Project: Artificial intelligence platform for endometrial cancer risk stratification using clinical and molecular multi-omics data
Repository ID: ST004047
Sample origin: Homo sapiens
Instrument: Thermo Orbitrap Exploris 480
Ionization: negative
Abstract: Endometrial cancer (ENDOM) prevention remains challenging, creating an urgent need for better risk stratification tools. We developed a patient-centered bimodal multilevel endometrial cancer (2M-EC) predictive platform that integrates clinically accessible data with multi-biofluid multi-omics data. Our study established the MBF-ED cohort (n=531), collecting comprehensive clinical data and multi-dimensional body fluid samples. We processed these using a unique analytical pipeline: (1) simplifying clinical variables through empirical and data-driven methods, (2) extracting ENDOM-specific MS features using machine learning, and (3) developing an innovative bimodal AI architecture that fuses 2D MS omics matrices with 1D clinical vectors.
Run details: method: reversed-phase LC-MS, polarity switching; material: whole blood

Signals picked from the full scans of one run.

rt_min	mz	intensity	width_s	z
8.96	816.576	4.3e6	13	1
8.96	409.236	3.9e6	3	-
8.96	742.538	2.3e6	12	-
8.96	191.180	1.3e6	3	-
8.96	171.139	1.0e6	9	-
8.96	539.288	9.9e5	3	-
8.96	603.426	7.6e5	5	-
8.96	224.028	6.4e5	3	-
8.97	223.028	5.8e6	3	-
8.97	411.311	3.8e6	5	-
8.97	239.059	2.3e6	3	-
8.97	355.285	2.1e6	5	-
8.98	558.333	6.1e6	6	-
8.98	323.259	5.5e6	4	-
8.98	560.330	2.2e6	7	-
8.98	1108.715	1.0e6	4	-
8.98	954.679	6.2e5	3	-
8.99	531.272	3.7e6	3	-
8.99	523.304	2.3e6	5	-
9.00	410.237	4.0e6	3	-
9.00	542.288	2.2e6	3	-
9.00	682.338	1.5e6	5	-
9.00	384.275	1.2e6	3	-
9.00	159.979	6.6e5	5	-
9.01	83.397	2.4e6	3	-
9.01	409.308	1.9e6	3	-
9.01	559.336	1.8e6	5	-
9.01	224.069	1.3e6	5	-
9.01	209.191	1.0e6	3	-
9.01	590.450	9.9e5	8	-
9.01	83.508	8.9e5	3	-
9.01	547.400	7.8e5	4	-
9.02	301.217	5.5e6	4	1
9.02	426.330	1.2e6	5	-
9.02	236.105	9.5e5	8	-
9.02	1031.704	8.7e5	3	-
9.04	485.385	5.0e6	4	1
9.04	608.393	3.9e6	3	-
9.04	534.356	3.8e6	4	1
9.04	423.311	2.9e6	3	-
9.04	413.327	1.6e6	5	-
9.05	225.222	4.7e6	4	-
9.05	469.353	4.4e6	5	-
9.05	794.591	2.3e6	3	-
9.06	75.809	4.3e6	3	-
9.06	342.265	3.8e6	4	-
9.06	469.389	2.5e6	5	-
9.06	388.210	2.1e6	3	-
9.06	406.304	1.5e6	17	-
9.06	280.622	1.5e6	15	-
9.06	554.413	1.3e6	24	-
9.07	507.441	3.8e6	3	-
9.07	1003.671	3.2e6	3	1
9.07	285.222	2.1e6	3	-
9.07	606.446	1.5e6	5	-
9.07	221.154	1.5e6	6	-
9.07	225.070	1.3e6	7	-
9.08	852.610	2.5e6	5	-
9.08	477.246	2.2e6	2	-
9.08	291.200	1.7e6	10	-
9.08	475.342	1.4e6	12	-
9.08	341.999	9.4e5	14	-
9.08	425.308	8.6e5	5	-
9.09	335.220	2.5e6	4	-
9.09	1010.779	1.4e6	5	-
9.09	204.940	9.7e5	9	-
9.09	156.895	8.7e5	5	-
9.10	405.301	5.1e6	18	-
9.10	506.325	3.7e6	3	-
9.10	98.939	3.0e6	7	-
9.10	353.342	2.6e6	7	-
9.10	409.295	2.6e6	3	-
9.10	518.289	1.8e6	3	-
9.10	156.981	1.7e6	9	-
9.10	559.399	1.4e6	5	-
9.11	521.414	1.6e6	3	-
9.12	280.125	2.3e6	9	-
9.15	435.311	6.6e6	4	-
9.15	485.282	5.0e6	4	-
9.15	457.113	4.4e6	3	-
9.15	437.363	2.3e6	5	-
9.15	508.371	2.0e6	6	-
9.15	1036.793	1.8e6	7	-
9.15	523.401	1.8e6	7	-
9.16	441.358	6.3e6	5	1
9.16	315.254	4.0e6	4	-
9.16	455.113	3.4e6	3	-
9.16	369.301	3.0e6	5	-
9.16	425.123	2.6e6	3	-
9.16	70.060	2.4e6	5	-
9.16	588.433	1.9e6	7	-
9.17	364.210	3.9e6	5	-
9.17	338.269	3.8e6	3	-
9.17	803.599	3.7e6	6	1
9.17	117.929	3.1e6	11	-
9.17	183.012	2.7e6	6	-
9.17	375.327	2.5e6	13	-
9.17	396.320	2.4e6	5	-
9.17	477.358	1.7e6	11	-
9.17	884.536	1.6e6	10	-
9.18	619.457	4.0e6	3	-
9.18	611.488	3.8e6	18	-
9.18	278.992	2.7e6	6	-
9.19	469.332	1.9e6	19	-
9.20	485.384	6.9e6	3	-
9.20	395.317	6.3e6	6	-
9.20	146.966	3.5e6	5	-
9.20	361.236	2.4e6	3	-
9.20	408.320	2.2e6	9	-
9.20	439.379	2.2e6	3	-
9.20	427.343	1.7e6	4	-
9.21	285.259	4.0e6	2	-
9.21	883.534	2.8e6	12	-
9.21	531.369	2.6e6	5	-
9.21	254.623	2.3e6	15	-
9.21	171.139	7.7e5	11	-
9.22	467.315	4.8e6	7	-
9.22	509.331	1.7e6	2	-
9.22	449.327	1.7e6	4	-
9.22	582.377	1.6e6	9	-
9.22	554.312	1.2e6	4	-
9.23	469.390	4.0e6	4	1
9.23	508.326	2.7e6	7	-
9.23	514.419	1.6e6	3	-
9.23	462.331	1.3e6	5	-
9.23	412.285	1.1e6	3	-
9.23	103.040	9.2e5	13	-
9.24	858.521	2.9e6	13	-
9.24	571.373	2.3e6	4	-
9.24	494.362	2.3e6	4	1
9.24	819.549	2.2e6	15	-
9.24	647.320	2.0e6	4	-
9.24	483.251	1.8e6	4	-
9.24	482.356	1.5e6	5	-
9.26	605.442	3.4e6	5	-
9.26	543.405	2.3e6	5	1
9.26	479.374	2.1e6	12	-
9.26	568.398	1.3e6	4	-
9.26	431.317	1.1e6	8	-
9.26	633.472	7.0e5	6	-
9.27	607.457	4.0e6	21	-
9.27	401.342	3.7e6	15	-
9.27	459.252	3.5e6	5	-
9.27	425.327	3.2e6	4	1
9.27	279.614	1.8e6	3	-
9.27	550.411	1.7e6	5	-
9.27	328.162	1.3e6	9	-
9.27	313.238	8.0e5	5	-
9.27	421.351	6.9e5	5	-
9.28	857.518	6.2e6	14	-
9.28	559.398	5.6e6	4	1
9.28	299.259	5.1e6	3	1
9.28	637.341	3.5e6	4	1
9.28	603.428	1.5e6	4	-
9.28	241.072	1.4e6	9	-
9.28	365.269	1.3e6	5	-
9.28	478.294	1.2e6	4	-
9.28	562.418	1.0e6	15	-
9.28	223.028	8.2e5	7	-
9.28	846.568	8.0e5	9	-
9.28	355.321	6.2e5	4	-
9.29	541.438	5.1e6	4	-
9.29	600.412	4.4e6	5	1
9.29	98.939	4.1e6	16	-
9.29	552.336	2.5e6	5	-
9.29	268.204	2.1e6	4	-
9.29	636.448	1.9e6	4	-
9.29	545.257	1.7e6	8	-
9.29	445.292	1.5e6	6	-
9.29	445.372	1.4e6	3	-
9.29	640.359	9.8e5	9	-
9.29	575.432	6.6e5	6	-
9.30	115.076	6.6e6	9	-
9.30	610.477	2.3e6	27	-
9.30	225.070	1.6e6	6	2
9.30	141.017	1.2e6	9	-
9.30	231.059	1.1e6	11	-
9.30	595.434	1.1e6	5	-
9.30	471.368	9.9e5	5	-
9.30	453.338	8.2e5	3	-
9.30	598.376	6.7e5	7	-
9.30	580.386	6.6e5	9	-
9.30	576.463	6.6e5	3	-
9.30	510.253	5.8e5	3	-
9.31	239.085	5.9e6	17	-
9.31	325.275	4.1e6	4	-
9.31	121.029	2.9e6	11	-
9.31	555.425	2.2e6	15	-
9.31	466.330	2.2e6	3	1
9.31	353.270	1.9e6	5	-
9.31	405.337	5.7e5	6	-
9.32	409.332	4.4e6	11	-
9.32	553.411	4.1e6	3	1
9.32	238.579	3.8e6	24	-
9.32	284.267	2.4e6	12	-
9.32	399.348	2.3e6	3	-
9.32	397.332	2.0e6	15	-
9.32	608.461	1.9e6	25	-
9.32	654.459	1.7e6	9	1
9.32	255.224	1.1e6	8	-
9.32	233.184	1.1e6	5	-
9.32	691.388	1.1e6	8	-
9.32	354.301	8.9e5	3	-
9.32	424.177	8.9e5	5	-
9.32	200.940	6.9e5	10	-
9.32	393.337	6.6e5	3	-
9.32	631.457	6.5e5	3	-
9.33	522.284	4.7e6	5	1
9.33	389.342	2.9e6	5	1
9.33	441.359	2.7e6	6	1
9.33	530.370	2.1e6	7	-
9.33	567.299	1.5e6	4	-
9.33	581.442	1.4e6	17	1
9.33	383.316	1.2e6	5	-
9.33	845.565	1.1e6	13	-
9.33	816.575	1.1e6	11	1
9.33	255.125	8.6e5	4	-
9.33	758.416	7.7e5	6	-
9.33	569.421	7.1e5	10	-
9.33	303.200	6.8e5	6	-
9.33	166.994	6.6e5	7	-
9.34	417.210	2.6e6	13	-
9.34	771.518	2.5e6	16	1
9.34	587.432	2.2e6	22	-
9.34	497.363	2.0e6	5	-
9.34	750.543	1.6e6	9	-
9.34	280.622	1.5e6	6	-
9.34	341.270	8.9e5	6	-
9.34	305.260	6.7e5	3	-
9.34	497.420	6.4e5	9	-
9.34	511.346	6.3e5	7	-
9.34	499.400	5.9e5	3	-
9.36	687.544	2.4e6	7	-
9.36	438.330	1.5e6	3	-
9.36	497.385	1.3e6	7	-
9.36	255.631	7.1e5	12	-
9.36	280.246	6.6e5	3	-
9.36	87.009	6.4e5	7	-
9.36	449.131	6.0e5	4	-
9.36	574.378	5.8e5	4	-
9.37	115.076	6.4e6	3	1
9.37	99.926	5.5e6	17	-
9.37	89.024	5.4e6	14	-
9.37	439.379	4.9e6	3	1
9.37	199.170	1.8e6	13	-
9.37	335.259	1.2e6	3	-
9.37	410.336	1.2e6	11	-
9.37	429.337	9.1e5	5	-
9.37	246.577	8.5e5	11	-
9.37	455.353	7.9e5	5	-
9.37	505.390	6.2e5	5	-
9.37	503.374	5.8e5	4	-
9.38	764.555	3.5e6	7	1
9.38	761.581	2.0e6	4	1
9.38	510.343	1.7e6	7	-
9.38	748.528	1.5e6	11	-
9.38	269.212	1.1e6	7	-
9.38	206.942	8.4e5	11	-
9.38	245.067	8.2e5	6	-
9.39	369.337	3.8e6	3	-
9.39	602.427	3.2e6	5	-
9.39	513.310	2.3e6	4	1
9.39	639.357	2.2e6	4	-
9.39	441.395	2.2e6	3	-
9.39	623.320	2.1e6	5	-
9.39	315.254	1.9e6	5	-
9.39	427.358	1.8e6	9	-
9.39	688.548	1.3e6	6	-
9.39	101.061	1.3e6	12	-
9.39	614.508	6.9e5	5	-
9.39	517.305	6.7e5	3	-
9.40	469.284	6.1e6	4	-
9.40	407.353	5.3e6	3	-
9.40	561.415	3.0e6	27	-
9.40	239.587	2.1e6	11	-
9.40	161.894	2.0e6	91	-
9.40	497.167	1.3e6	6	-
9.40	536.359	1.1e6	5	-
9.40	269.248	7.1e5	9	-
9.40	351.163	6.7e5	9	-
9.41	160.893	3.3e6	94	-
9.41	259.010	2.6e6	9	-
9.41	485.385	1.6e6	4	-
9.41	198.942	1.5e6	15	-
9.41	494.288	1.4e6	3	-
9.42	957.799	2.0e6	2	-
9.42	725.531	1.9e6	13	-
9.42	201.941	1.4e6	15	-
9.42	337.236	1.3e6	3	-
9.42	693.402	1.1e6	3	-
9.43	266.018	3.9e6	38	-
9.43	118.927	1.6e6	7	-
9.43	293.212	1.4e6	3	-
9.43	100.926	7.0e5	12	-
9.44	571.437	6.8e6	10	1
9.44	459.327	5.6e6	4	1
9.44	537.489	4.3e6	2	-
9.44	70.312	3.1e6	4	-
9.44	616.389	2.3e6	6	1
9.44	520.304	2.0e6	3	-
9.44	391.358	1.0e6	16	-
9.45	403.358	6.7e6	7	1
9.45	116.921	5.7e6	41	-
9.45	167.002	4.9e6	87	-
9.45	461.363	4.8e6	5	1
9.45	609.473	4.7e6	35	-
9.45	236.096	3.7e6	8	-
9.45	583.458	2.3e6	7	-
9.45	180.034	2.1e6	5	-
9.45	367.230	2.0e6	8	-
9.45	341.269	1.8e6	3	-
9.45	79.957	8.3e5	18	-
9.47	96.960	6.1e6	34	-
9.47	117.929	4.5e6	10	-
9.47	94.981	4.2e6	4	-
9.47	585.486	3.5e6	3	-
9.47	309.174	3.3e6	4	-
9.47	114.934	2.4e6	7	-
9.47	117.919	2.2e6	71	-
9.47	459.129	2.1e6	3	-
9.47	158.971	1.8e6	4	-
9.47	693.470	1.7e6	6	-
9.47	313.165	1.6e6	7	-
9.47	481.390	1.6e6	8	-
9.47	133.924	1.5e6	86	-
9.47	70.564	1.4e6	3	-
9.47	591.431	1.4e6	6	-
9.47	421.227	1.3e6	6	-
9.47	369.174	1.1e6	14	-
9.47	180.859	1.1e6	9	-
9.47	196.854	9.7e5	8	-
9.47	203.941	8.9e5	16	-
9.48	600.394	6.5e6	4	1
9.48	569.478	5.8e6	3	-
9.48	327.254	4.3e6	3	-
9.48	469.390	3.4e6	5	1
9.48	367.158	1.3e6	20	-
9.48	395.353	1.0e6	4	-
9.49	391.225	5.7e6	4	-
9.50	724.528	4.7e6	11	-
9.50	353.215	4.0e6	7	1
9.50	158.893	2.1e6	52	-
9.50	654.458	1.6e6	3	-
9.50	612.492	7.0e5	8	-
9.51	159.894	3.3e6	64	-
9.51	512.359	1.1e6	14	-
9.51	267.233	1.1e6	5	-
9.51	608.416	8.6e5	3	-
9.52	613.504	4.1e6	5	1
9.52	156.895	2.6e6	95	-
9.52	160.974	1.9e6	94	-
9.52	355.286	1.5e6	3	-
9.52	750.543	1.5e6	14	-
9.52	497.167	1.3e6	13	-
9.52	417.241	1.0e6	3	-
9.52	417.337	9.4e5	3	-
9.52	160.979	9.1e5	75	-
9.52	341.999	8.2e5	3	-
9.52	363.251	7.6e5	10	-
9.52	117.925	7.5e5	11	-
9.52	441.358	7.4e5	5	-
9.52	582.402	5.9e5	5	-
9.53	98.939	5.3e6	20	-
9.53	162.893	4.7e6	93	-
9.53	297.244	3.1e6	3	-
9.53	113.926	2.6e6	45	-
9.53	248.582	2.4e6	11	-
9.53	615.460	2.4e6	13	-
9.53	255.250	1.9e6	7	-
9.53	254.623	1.6e6	9	-
9.53	280.125	1.2e6	9	-
9.53	674.380	1.1e6	5	-
9.54	693.403	3.7e6	10	1
9.54	644.380	1.7e6	3	-
9.54	241.217	1.5e6	16	-
9.54	819.550	1.5e6	11	-
9.54	808.506	1.2e6	7	-
9.54	687.545	8.7e5	11	-
9.54	556.365	8.0e5	6	-
9.56	636.448	2.2e6	10	1
9.56	464.278	2.2e6	4	-
9.56	383.353	1.8e6	3	-
9.56	554.350	1.7e6	15	-
9.56	255.247	1.6e6	6	-
9.56	855.586	1.1e6	9	-
9.56	673.377	1.1e6	7	-
9.56	429.373	1.0e6	7	-
9.56	349.251	9.7e5	5	-
9.56	101.061	7.3e5	15	-
9.56	507.405	6.2e5	9	-
9.57	656.474	6.0e6	10	1
9.57	231.059	1.6e6	19	-
9.57	280.622	1.2e6	25	-
9.57	490.295	1.2e6	5	-
9.57	328.294	1.0e6	5	-
9.57	296.233	8.6e5	7	-
9.57	435.288	8.0e5	3	-
9.57	675.392	7.8e5	20	-
9.57	478.294	7.1e5	7	-
9.57	126.905	6.5e5	9	-
